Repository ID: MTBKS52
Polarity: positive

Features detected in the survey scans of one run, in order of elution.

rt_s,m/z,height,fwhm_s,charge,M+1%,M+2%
1024,536.486,5.5e1,3,-,-,-
1024,588.507,5.3e1,4,-,-,-
1024,548.469,5.2e1,7,-,-,-
1024,694.650,2.9e1,8,-,-,-
1024,726.612,1.9e1,3,-,-,-
1024,504.416,1.9e1,3,-,-,-
1024,624.604,6.2e1,5,-,-,-
1024,420.295,5.7e1,4,-,-,-
1024,524.479,5.4e1,5,-,-,-
1024,600.510,4.3e1,7,-,-,-
1024,601.491,4.1e1,12,-,-,-
1024,712.624,2.6e1,4,-,-,-
1025,604.531,7.8e1,7,-,-,-
1025,273.156,5.2e1,4,-,-,-
1025,614.500,4.8e1,5,-,-,-
1025,686.593,3.9e1,5,-,-,-
1025,661.606,3.2e1,3,-,-,-
1025,146.983,2.5e1,8,-,-,-
1025,746.683,1.9e1,2,-,-,-
1025,513.494,1.6e1,6,-,-,-
1025,664.614,7.8e1,3,-,-,-
1025,595.547,6.8e1,4,-,-,-
1025,536.475,5.6e1,3,-,-,-
1025,567.530,4.7e1,6,-,-,-
1025,617.527,4.3e1,9,-,-,-
1025,102.134,3.6e1,5,-,-,-
1025,583.556,3.1e1,6,-,-,-
1025,710.615,2.8e1,5,-,-,-
1025,102.092,2.5e1,5,-,-,-
1025,482.435,2.1e1,5,-,-,-
1026,605.543,6.1e1,4,-,-,-
1026,617.535,5.0e1,4,-,-,-
1026,574.486,5.0e1,5,-,-,-
1026,688.619,5.0e1,9,-,-,-
1026,619.538,4.9e1,13,-,-,-
1026,526.495,4.3e1,5,-,-,-
1026,859.521,3.5e1,3,-,-,-
1026,498.475,2.7e1,5,-,-,-
1026,669.567,2.6e1,3,-,-,-
1026,683.612,2.2e1,4,-,-,-
1026,359.215,2.1e1,6,-,-,-
1026,748.707,2.1e1,4,-,-,-
1026,514.493,2.1e1,4,-,-,-
1026,827.350,2.0e1,7,-,-,-
1026,603.515,4.7e1,6,-,-,-
1026,560.481,4.5e1,6,-,-,-
1026,742.447,3.5e1,5,-,-,-
1026,714.617,3.5e1,3,-,-,-
1026,229.132,3.1e1,6,-,-,-
1026,730.649,2.8e1,3,-,-,-
1026,494.428,2.7e1,3,-,-,-
1026,545.452,1.8e1,4,-,-,-
1026,792.512,1.6e1,3,-,-,-
1027,538.492,6.7e1,4,-,-,-
1027,694.441,6.6e1,5,-,-,-
1027,638.597,6.0e1,7,-,-,-
1027,522.462,4.6e1,10,-,-,-
1027,629.528,3.8e1,4,-,-,-
1027,684.583,3.8e1,7,-,-,-
1027,597.578,3.5e1,6,-,-,-
1027,525.479,2.5e1,9,-,-,-
1027,530.807,1.7e1,5,-,-,-
1027,660.597,7.5e1,5,-,-,-
1027,644.557,6.6e1,10,-,-,-
1027,747.467,4.6e1,5,-,-,-
1027,563.480,3.8e1,5,-,-,-
1027,573.467,2.8e1,5,-,-,-
1027,957.466,2.6e1,4,-,-,-
1027,555.526,2.5e1,8,-,-,-
1027,304.958,2.5e1,8,-,-,-
1027,733.687,2.0e1,3,-,-,-
1028,540.506,5.6e1,9,-,-,-
1028,641.548,3.9e1,7,-,-,-
1028,182.184,3.3e1,4,-,-,-
1028,523.467,3.3e1,27,-,-,-
1028,570.545,3.0e1,6,-,-,-
1028,391.273,2.0e1,3,-,-,-
1028,552.508,8.1e1,10,-,-,-
1028,672.591,6.4e1,31,-,-,-
1028,692.634,5.5e1,8,1,51,-
1028,643.552,3.5e1,10,-,-,-
1028,498.467,3.0e1,10,-,-,-
1028,498.873,2.4e1,4,-,-,-
1028,492.412,2.2e1,6,-,-,-
1028,450.352,1.6e1,6,-,-,-
1029,593.533,6.5e1,7,-,-,-
1029,615.513,4.1e1,4,-,-,-
1029,687.598,3.4e1,4,-,-,-
1029,427.268,2.6e1,5,-,-,-
1029,679.649,2.5e1,5,-,-,-
1029,544.451,2.3e1,5,-,-,-
1029,401.915,2.2e1,8,-,-,-
1029,645.566,4.5e1,7,-,-,-
1029,701.631,2.9e1,7,-,-,-
1029,689.116,2.1e1,3,1,70,-
1029,304.963,2.1e1,3,-,-,-
1029,513.485,2.0e1,13,-,-,-
1029,468.413,1.7e1,3,-,-,-
1030,568.536,7.7e1,14,-,-,-
1030,550.492,7.1e1,13,-,-,-
1030,536.479,6.9e1,3,-,-,-
1030,576.504,6.4e1,5,-,-,-
1030,524.477,5.6e1,5,-,-,-
1030,664.622,8.2e1,12,-,-,-
1030,688.608,6.5e1,2,-,-,-
1030,560.472,5.0e1,6,-,-,-
1030,625.589,4.7e1,7,-,-,-
1030,684.153,4.5e1,6,-,-,-
1030,508.456,4.2e1,4,-,-,-
1030,682.595,4.1e1,4,-,-,-
1030,575.490,4.0e1,6,-,-,-
1030,229.134,3.3e1,5,-,-,-
1030,686.153,2.9e1,4,-,-,-
1030,731.625,2.5e1,4,-,-,-
1030,699.162,1.9e1,3,-,-,-
1031,579.516,7.3e1,13,-,-,-
1031,678.632,6.8e1,3,-,-,-
1031,614.516,6.3e1,4,-,-,-
1031,656.565,5.3e1,10,-,-,-
1031,718.641,5.2e1,10,-,-,-
1031,685.152,3.6e1,7,-,-,-
1031,399.300,3.1e1,3,-,-,-
1031,484.447,2.8e1,10,-,-,-
1031,640.621,2.7e1,5,-,-,-
1031,722.674,2.3e1,4,-,-,-
1031,715.629,2.3e1,3,-,-,-
1031,699.601,2.0e1,3,-,-,-
1031,754.642,1.5e1,4,-,-,-
1032,662.599,8.1e1,10,-,-,-
1032,671.571,2.3e1,3,-,-,-
1032,593.544,5.9e1,7,-,-,-
1032,443.294,5.4e1,5,-,-,-
1032,567.520,5.2e1,7,-,-,-
1032,273.161,4.4e1,11,-,-,-
1032,583.547,4.1e1,10,-,-,-
1032,215.120,4.0e1,8,-,-,-
1032,737.677,1.4e1,5,-,-,-
1033,534.465,5.6e1,22,-,-,-
1033,639.605,4.3e1,4,-,-,-
1033,528.515,3.1e1,9,-,-,-
1033,533.449,2.3e1,3,-,-,-
1033,186.147,2.1e1,13,-,-,-
1033,768.684,1.8e1,4,-,-,-
1033,650.606,7.8e1,3,-,-,-
1033,614.505,5.7e1,7,-,-,-
1033,629.540,4.7e1,8,-,-,-
1033,182.190,3.4e1,4,-,-,-
1033,452.399,1.7e1,4,-,-,-
1034,576.510,7.5e1,7,-,-,-
1034,265.953,7.3e1,12,-,-,-
1034,658.570,6.4e1,17,-,-,-
1034,540.515,6.4e1,6,1,43,-
1034,526.499,6.0e1,6,-,-,-
1034,651.597,4.4e1,8,-,-,-
1034,561.470,4.3e1,21,-,-,-
1034,742.650,3.1e1,9,-,-,-
1034,710.588,2.7e1,3,-,-,-
1034,518.423,2.3e1,6,-,-,-
1034,713.617,1.9e1,4,-,-,-
1034,102.096,1.8e1,6,-,-,-
1034,607.554,7.4e1,14,-,-,-
1034,609.566,6.6e1,13,-,-,-
1034,616.540,6.5e1,3,-,-,-
1034,688.619,6.2e1,10,-,-,-
1034,617.533,6.0e1,4,-,-,-
1034,413.251,6.0e1,4,-,-,-
1034,642.538,6.0e1,10,-,-,-
1034,670.572,4.8e1,7,-,-,-
1034,555.534,3.0e1,3,-,-,-
1034,765.506,2.0e1,4,-,-,-
1034,498.882,2.0e1,5,-,-,-
1034,503.401,1.7e1,5,-,-,-
1034,497.462,1.6e1,6,-,-,-
1035,630.544,8.1e1,19,-,-,-
1035,524.485,5.5e1,10,-,-,-
1035,551.500,4.4e1,4,-,-,-
1035,601.503,4.3e1,4,-,-,-
1035,673.583,4.0e1,8,-,-,-
1035,510.470,3.9e1,5,-,-,-
1035,667.631,3.7e1,4,-,-,-
1035,584.572,3.4e1,9,-,-,-
1035,401.910,2.8e1,5,-,-,-
1035,744.664,2.7e1,7,-,-,-
1035,509.447,2.6e1,8,-,-,-
1035,326.867,2.3e1,7,-,-,-
1035,595.541,7.1e1,3,-,-,-
1035,628.533,5.0e1,14,-,-,-
1035,539.498,4.1e1,21,-,-,-
1035,675.604,3.9e1,4,-,-,-
1035,549.481,3.6e1,6,-,-,-
1035,722.665,2.9e1,4,-,-,-
1035,197.974,2.4e1,4,-,-,-
1035,719.630,2.2e1,4,-,-,-
1035,584.458,2.2e1,7,-,-,-
1035,500.482,1.9e1,12,-,-,-
1035,504.403,1.9e1,6,-,-,-
1036,688.606,6.1e1,5,-,-,-
1036,633.564,5.2e1,12,-,-,-
1036,572.474,4.2e1,12,-,-,-
1036,659.565,3.9e1,4,-,-,-
